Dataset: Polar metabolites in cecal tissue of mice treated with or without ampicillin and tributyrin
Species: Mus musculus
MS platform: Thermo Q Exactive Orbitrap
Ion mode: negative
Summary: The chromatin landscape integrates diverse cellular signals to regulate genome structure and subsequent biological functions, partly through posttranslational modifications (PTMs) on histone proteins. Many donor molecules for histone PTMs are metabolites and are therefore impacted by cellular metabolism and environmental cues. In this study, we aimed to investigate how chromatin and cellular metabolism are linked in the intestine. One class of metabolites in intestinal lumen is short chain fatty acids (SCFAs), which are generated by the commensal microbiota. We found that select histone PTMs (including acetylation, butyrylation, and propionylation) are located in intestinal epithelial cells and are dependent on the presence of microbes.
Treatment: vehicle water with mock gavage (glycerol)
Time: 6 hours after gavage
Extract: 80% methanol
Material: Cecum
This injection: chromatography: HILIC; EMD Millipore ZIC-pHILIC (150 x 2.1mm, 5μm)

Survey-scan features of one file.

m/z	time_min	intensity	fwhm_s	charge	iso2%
241.087	2.66	3.5e5	13	1	-
325.202	2.66	2.8e5	23	1	-
199.043	2.66	2.7e5	7	-	-
187.134	2.66	2.1e5	9	-	-
243.196	2.66	1.8e5	11	-	-
260.107	2.66	1.3e5	9	-	-
152.035	2.66	1.2e5	11	-	-
69.009	2.66	8.5e4	18	-	-
167.108	2.66	7.2e4	11	-	-
114.936	2.66	6.7e4	9	-	-
137.036	2.66	5.3e4	29	-	-
349.202	2.66	5.0e4	11	-	-
642.487	2.66	1.5e5	14	1	-
648.425	2.66	1.1e5	14	-	-
774.585	2.66	8.6e4	14	-	-
785.593	2.66	8.6e4	11	-	-
491.375	2.66	7.2e4	13	-	-
623.453	2.66	6.0e4	16	-	-
221.082	2.69	5.1e5	9	1	-
305.176	2.69	2.3e5	12	1	-
135.045	2.69	1.9e5	11	-	-
319.155	2.69	1.0e5	12	-	-
239.140	2.69	8.3e4	25	-	-
153.019	2.69	5.0e4	11	-	-
507.370	2.69	2.3e5	34	-	-
555.298	2.69	1.0e5	25	-	-
761.517	2.69	9.6e4	18	-	-
482.357	2.69	9.0e4	18	-	-
857.606	2.69	8.0e4	7	-	-
867.518	2.69	7.0e4	11	-	-
270.117	2.72	5.2e5	11	-	-
155.108	2.72	3.1e5	14	-	-
321.207	2.72	2.8e5	11	1	-
335.186	2.72	1.7e5	12	1	-
150.056	2.72	1.2e5	9	-	-
235.083	2.72	1.1e5	9	-	-
291.124	2.72	9.8e4	11	-	-
321.044	2.72	8.0e4	9	-	-
136.017	2.72	6.9e4	11	-	-
338.197	2.72	5.2e4	23	-	-
314.101	2.72	5.1e4	11	-	-
616.471	2.72	5.0e5	14	1	-
775.598	2.72	3.2e5	16	1	-
545.314	2.72	3.0e5	23	-	-
761.546	2.72	2.7e5	16	-	-
733.550	2.72	2.3e5	12	1	-
773.582	2.72	2.3e5	18	-	-
459.349	2.72	2.3e5	13	-	-
791.598	2.72	1.4e5	29	-	-
441.322	2.72	1.3e5	13	-	-
833.607	2.72	1.3e5	7	-	-
499.201	2.72	1.1e5	9	-	-
666.400	2.72	1.1e5	13	-	-
697.292	2.72	8.9e4	18	-	-
606.378	2.72	8.4e4	7	-	-
533.258	2.72	7.3e4	12	-	-
620.394	2.72	7.0e4	13	-	-
701.561	2.72	6.1e4	13	-	-
144.045	2.74	5.1e5	9	-	-
143.071	2.74	4.6e5	9	-	-
201.113	2.74	2.0e5	16	-	-
144.992	2.74	8.6e4	9	-	-
84.009	2.74	6.9e4	30	-	-
114.020	2.74	5.0e4	29	-	-
288.091	2.74	4.8e4	7	-	-
719.535	2.75	2.3e5	11	-	-
687.544	2.75	1.7e5	12	1	-
638.368	2.75	1.2e5	9	-	-
614.455	2.75	8.0e4	13	-	-
515.267	2.75	7.5e4	16	-	-
519.369	2.75	6.9e4	11	-	-
187.098	2.77	3.1e5	12	-	-
169.087	2.77	2.2e5	18	-	-
146.025	2.77	1.1e5	7	-	-
302.143	2.77	7.5e4	9	-	-
303.181	2.77	7.0e4	7	-	-
118.030	2.77	7.0e4	7	-	-
225.008	2.77	7.0e4	7	-	-
220.061	2.77	6.7e4	7	-	-
200.093	2.77	5.3e4	16	-	-
307.264	2.77	5.3e4	7	-	-
451.344	2.78	3.5e5	7	-	-
447.348	2.78	3.2e5	12	-	-
461.364	2.78	2.6e5	12	1	-
459.312	2.78	2.4e5	18	-	-
610.373	2.78	1.7e5	18	-	-
766.576	2.78	9.1e4	9	-	-
632.467	2.78	8.4e4	7	-	-
498.380	2.78	7.9e4	7	-	-
351.218	2.80	5.6e5	9	1	-
258.117	2.80	5.4e5	9	1	-
202.091	2.80	4.4e5	7	1	-
375.290	2.80	4.0e5	9	1	-
421.296	2.80	3.5e5	9	1	-
322.117	2.80	3.0e5	14	2	-
177.092	2.80	1.0e5	9	-	-
433.332	2.80	9.4e4	7	-	-
395.244	2.80	9.1e4	11	-	-
307.191	2.80	5.4e4	27	-	-
604.326	2.81	5.3e5	11	-	-
463.283	2.81	5.0e5	7	-	-
592.362	2.81	4.3e5	11	-	-
472.350	2.81	4.1e5	9	-	-
522.355	2.81	3.9e5	11	-	-
582.377	2.81	3.9e5	7	-	-
463.343	2.81	3.7e5	20	-	-
596.393	2.81	3.5e5	7	-	-
438.271	2.81	3.1e5	11	-	-
470.349	2.81	2.3e5	7	-	-
525.380	2.81	1.9e5	18	-	-
551.359	2.81	1.8e5	9	-	-
535.363	2.81	1.6e5	11	-	-
275.149	2.83	4.5e5	7	-	-
315.109	2.83	4.2e5	9	2	-
141.092	2.83	3.4e5	7	-	-
349.238	2.83	3.3e5	9	1	-
173.118	2.83	2.9e5	11	-	-
127.113	2.83	2.7e5	7	-	-
353.233	2.83	2.7e5	9	1	-
168.030	2.83	2.6e5	7	-	-
123.045	2.83	2.2e5	7	-	-
59.014	2.83	2.2e5	18	-	-
185.118	2.83	2.0e5	11	-	-
249.078	2.83	1.7e5	5	-	-
183.103	2.83	1.7e5	9	-	-
329.190	2.83	1.7e5	7	-	-
302.599	2.83	1.6e5	5	-	-
287.223	2.83	1.6e5	11	-	-
211.098	2.83	1.5e5	9	-	-
274.112	2.83	1.5e5	7	-	-
299.056	2.83	1.4e5	7	-	-
269.139	2.83	1.4e5	14	-	-
383.244	2.83	1.3e5	9	-	-
373.259	2.83	1.3e5	20	-	-
279.614	2.83	1.2e5	7	-	-
301.144	2.83	1.2e5	7	-	-
215.165	2.83	1.1e5	5	-	-
387.253	2.83	1.1e5	12	-	-
153.092	2.83	1.1e5	7	-	-
333.207	2.83	1.1e5	11	-	-
322.099	2.83	9.3e4	5	-	-
273.134	2.83	9.3e4	9	-	-
255.160	2.83	9.2e4	11	-	-
355.249	2.83	8.6e4	9	-	-
281.176	2.83	8.2e4	11	-	-
327.254	2.83	7.7e4	7	-	-
79.957	2.83	7.7e4	5	-	-
125.097	2.83	7.6e4	7	-	-
377.233	2.83	7.0e4	14	-	-
301.129	2.83	6.6e4	11	-	-
365.197	2.83	5.3e4	7	-	-
492.346	2.84	5.4e5	9	-	-
554.311	2.84	5.4e5	11	1	-
523.364	2.84	5.3e5	12	-	-
477.322	2.84	5.2e5	11	-	-
535.328	2.84	4.8e5	11	-	-
511.273	2.84	4.7e5	7	-	-
509.312	2.84	4.4e5	11	-	-
643.289	2.84	4.4e5	7	-	-
521.349	2.84	4.3e5	11	-	-
562.315	2.84	4.3e5	7	-	-
863.604	2.84	4.2e5	7	-	-
519.333	2.84	4.1e5	20	1	-
511.328	2.84	3.9e5	11	-	-
594.378	2.84	3.9e5	7	-	-
692.451	2.84	3.7e5	5	-	-
493.317	2.84	3.6e5	23	-	-
461.328	2.84	3.6e5	14	-	-
464.278	2.84	3.5e5	9	-	-
461.250	2.84	3.5e5	7	-	-
586.314	2.84	3.5e5	7	-	-
697.357	2.84	3.4e5	9	-	-
561.310	2.84	3.4e5	7	-	-
519.296	2.84	3.2e5	9	-	-
539.359	2.84	3.2e5	11	-	-
443.317	2.84	3.1e5	11	-	-
451.090	2.84	2.9e5	9	-	-
569.278	2.84	2.6e5	16	-	-
554.382	2.84	2.5e5	7	-	-
537.344	2.84	2.3e5	14	-	-
521.312	2.84	2.2e5	5	-	-
606.341	2.84	2.0e5	11	-	-
492.309	2.84	1.8e5	9	-	-
462.256	2.84	1.8e5	14	-	-
159.103	2.86	5.0e5	12	-	-
283.146	2.86	4.9e5	7	2	-
436.283	2.86	4.8e5	7	-	-
129.056	2.86	4.8e5	7	-	-
261.134	2.86	4.7e5	9	-	-
280.122	2.86	4.6e5	7	-	-
289.128	2.86	4.6e5	9	2	-
241.072	2.86	4.5e5	7	-	-
285.207	2.86	4.4e5	7	1	-
227.129	2.86	4.2e5	9	-	-
225.113	2.86	4.2e5	7	-	-
91.022	2.86	4.0e5	7	-	-
73.011	2.86	3.9e5	11	-	-
225.017	2.86	3.9e5	5	-	-
255.124	2.86	3.8e5	9	-	-
316.135	2.86	3.7e5	7	2	-
215.093	2.86	3.7e5	7	-	-
154.087	2.86	3.7e5	9	-	-
345.228	2.86	3.6e5	7	-	-
331.249	2.86	3.4e5	9	-	-
316.117	2.86	3.3e5	7	-	-
365.233	2.86	3.3e5	7	-	-
249.150	2.86	3.3e5	7	-	-
243.124	2.86	3.2e5	7	-	-
189.113	2.86	3.1e5	7	-	-
359.190	2.86	3.1e5	5	-	-
131.071	2.86	3.1e5	7	-	-
297.134	2.86	3.0e5	7	-	-
295.156	2.86	2.9e5	7	-	-
296.164	2.86	2.9e5	7	-	-
369.228	2.86	2.8e5	7	-	-
288.619	2.86	2.8e5	7	-	-
175.098	2.86	2.7e5	7	-	-
216.070	2.86	2.6e5	7	-	-
393.195	2.86	2.4e5	5	-	-
324.133	2.86	2.4e5	7	2	-
274.123	2.86	2.4e5	7	-	-
343.140	2.86	2.4e5	7	-	-
255.088	2.86	2.2e5	7	-	-
283.155	2.86	2.2e5	9	-	-
269.176	2.86	2.1e5	7	-	-
185.082	2.86	2.0e5	7	-	-
403.249	2.86	2.0e5	7	-	-
127.076	2.86	2.0e5	7	-	-
172.098	2.86	1.9e5	5	-	-
241.108	2.86	1.9e5	9	-	-
202.109	2.86	1.8e5	7	-	-
214.145	2.86	1.8e5	5	-	-
375.185	2.86	1.8e5	5	-	-
159.066	2.86	1.8e5	9	-	-
363.218	2.86	1.7e5	7	-	-
199.098	2.86	1.7e5	7	-	-
423.275	2.86	1.7e5	7	-	-
409.236	2.86	1.7e5	12	1	72
228.160	2.86	1.6e5	5	-	-
283.128	2.86	1.6e5	5	-	-
283.191	2.86	1.6e5	7	-	-
68.996	2.86	1.6e5	9	-	-
379.213	2.86	1.6e5	7	-	-
211.134	2.86	1.6e5	7	-	-
303.090	2.86	1.5e5	7	-	-
273.171	2.86	1.5e5	5	-	-
200.129	2.86	1.5e5	7	-	-
201.077	2.86	1.5e5	9	-	-
199.134	2.86	1.5e5	20	-	-
269.045	2.86	1.5e5	7	-	-
217.108	2.86	1.5e5	7	-	-
371.244	2.86	1.4e5	9	-	-
173.082	2.86	1.4e5	7	-	-
347.244	2.86	1.3e5	9	-	-
187.134	2.86	1.3e5	7	-	-
155.071	2.86	1.3e5	11	-	-
271.192	2.86	1.3e5	7	-	-
299.186	2.86	1.3e5	9	-	-
229.145	2.86	1.3e5	7	-	-
241.144	2.86	1.3e5	9	-	-
315.182	2.86	1.3e5	7	-	-
327.181	2.86	1.2e5	9	-	-
187.061	2.86	1.2e5	9	-	-
186.113	2.86	1.2e5	11	-	-
214.054	2.86	1.2e5	5	-	-
403.271	2.86	1.2e5	7	-	-
271.119	2.86	1.2e5	18	-	-
267.160	2.86	1.1e5	7	-	-
245.139	2.86	1.1e5	7	-	-
341.197	2.86	1.1e5	7	-	-
179.071	2.86	1.1e5	7	-	-
301.166	2.86	1.1e5	7	-	-
363.254	2.86	1.1e5	7	-	-
271.155	2.86	1.0e5	11	-	-
321.171	2.86	1.0e5	7	-	-
299.223	2.86	1.0e5	7	-	-
229.108	2.86	1.0e5	9	-	-
231.124	2.86	1.0e5	7	-	-
213.113	2.86	9.9e4	18	-	-
213.077	2.86	9.9e4	11	-	-
359.207	2.86	9.8e4	7	-	-
351.184	2.86	9.7e4	7	-	-
301.202	2.86	9.5e4	9	-	-
291.145	2.86	9.4e4	7	-	-
205.108	2.86	9.2e4	7	-	-
367.212	2.86	8.6e4	9	-	-
425.291	2.86	8.6e4	7	-	-
335.223	2.86	8.5e4	9	-	-
287.150	2.86	8.3e4	9	-	-
297.171	2.86	8.2e4	5	-	-
190.054	2.86	8.0e4	7	-	-
253.108	2.86	8.0e4	7	-	-
379.249	2.86	7.9e4	9	-	-
409.189	2.86	7.7e4	7	-	-
233.103	2.86	7.0e4	7	-	-
127.051	2.86	6.9e4	9	-	-
255.066	2.86	6.8e4	11	-	-
285.126	2.86	6.8e4	5	-	-
285.134	2.86	6.5e4	20	-	-
245.103	2.86	6.5e4	11	-	-
339.181	2.86	6.5e4	7	-	-
238.108	2.86	6.2e4	11	-	-
152.072	2.86	6.2e4	9	-	-
349.202	2.86	6.0e4	9	-	-
377.200	2.86	5.9e4	9	-	-
243.160	2.86	5.9e4	7	-	-
111.045	2.86	5.8e4	7	-	-
361.223	2.86	5.3e4	7	-	-
199.061	2.86	5.3e4	14	-	-
125.061	2.86	5.0e4	7	-	-
373.169	2.86	5.0e4	7	-	-
122.000	2.86	4.8e4	39	-	-
214.109	2.86	4.8e4	7	-	-
466.294	2.87	5.7e5	7	1	-
445.296	2.87	5.2e5	12	-	-
570.342	2.87	4.8e5	11	-	-
528.266	2.87	4.4e5	7	-	-
449.255	2.87	4.3e5	9	-	-
579.322	2.87	4.1e5	7	-	-
467.265	2.87	3.9e5	7	-	-
585.306	2.87	3.9e5	7	-	-
579.263	2.87	3.9e5	7	-	-
469.280	2.87	3.8e5	7	-	-
650.368	2.87	3.7e5	9	-	-
650.405	2.87	3.7e5	5	-	-
547.294	2.87	3.7e5	9	-	-
623.345	2.87	3.7e5	7	1	-
549.253	2.87	3.6e5	7	-	-
664.420	2.87	3.4e5	7	-	-
513.343	2.87	3.3e5	7	-	-
520.268	2.87	3.2e5	7	-	-
552.330	2.87	3.0e5	7	-	-
621.332	2.87	3.0e5	7	-	-
544.269	2.87	3.0e5	7	-	-
548.263	2.87	2.8e5	5	-	-
553.338	2.87	2.8e5	11	-	-
465.284	2.87	2.6e5	9	-	-
533.275	2.87	2.5e5	5	-	-
657.390	2.87	2.5e5	7	-	-
458.262	2.87	2.5e5	7	-	-
497.312	2.87	2.5e5	7	-	-
550.295	2.87	2.3e5	5	-	-
510.289	2.87	2.3e5	14	-	-
608.358	2.87	2.3e5	11	-	-
459.275	2.87	2.2e5	9	-	-
578.346	2.87	2.2e5	7	-	-
678.399	2.87	2.0e5	14	-	-
475.307	2.87	2.0e5	16	-	-
531.333	2.87	2.0e5	7	-	-
857.612	2.87	1.9e5	7	-	-
630.307	2.87	1.9e5	7	-	-
609.363	2.87	1.8e5	7	-	-
713.352	2.87	1.7e5	7	-	-
485.276	2.87	1.5e5	5	-	-
494.259	2.87	1.1e5	21	-	-
273.077	2.89	3.7e5	9	-	-
329.103	2.89	1.3e5	7	-	-
285.171	2.89	1.2e5	7	-	-
99.009	2.89	4.9e4	9	-	-
570.321	2.90	4.9e5	7	-	-
439.272	2.90	2.5e5	9	-	-
622.335	2.90	2.1e5	7	-	-
457.237	2.90	1.8e5	5	-	-
475.270	2.90	9.8e4	7	-	-
114.936	2.92	1.3e5	11	-	-
143.035	2.92	7.5e4	22	-	-
170.082	2.92	6.6e4	18	-	-
584.054	2.93	1.4e5	5	-	-
494.359	2.93	7.5e4	5	-	-
135.971	2.95	9.3e4	31	-	-
377.070	2.95	4.9e4	13	-	-
671.466	2.96	1.2e5	66	-	-
745.554	2.96	7.9e4	29	-	-
776.600	2.96	5.4e4	9	-	-
397.004	2.98	1.4e5	18	1	33
96.970	2.98	6.1e4	33	-	-
832.606	2.99	1.3e5	109	1	-
673.481	2.99	7.8e4	76	-	-
128.035	3.01	2.1e5	32	-	-
256.086	3.01	1.0e5	31	-	-
134.895	3.01	8.4e4	24	-	-
156.067	3.01	6.1e4	16	-	-
432.981	3.01	5.0e4	16	-	-
458.003	3.02	2.1e5	20	-	-
460.000	3.02	1.9e5	18	1	31
806.585	3.02	1.4e5	111	1	-
700.529	3.02	9.6e4	62	-	-
518.312	3.02	5.5e4	20	-	-
116.929	3.04	2.5e5	33	-	-
166.054	3.04	2.4e5	87	-	-
61.008	3.04	1.3e5	14	-	-
852.576	3.05	2.0e5	111	-	-
850.561	3.05	1.8e5	115	-	-
824.545	3.05	1.0e5	111	-	-
774.542	3.05	9.9e4	82	-	-
699.495	3.05	7.4e4	107	-	-
788.581	3.05	6.3e4	86	-	-
169.098	3.07	1.8e5	40	1	-
114.936	3.07	7.7e4	18	-	-
162.067	3.07	6.4e4	9	-	-
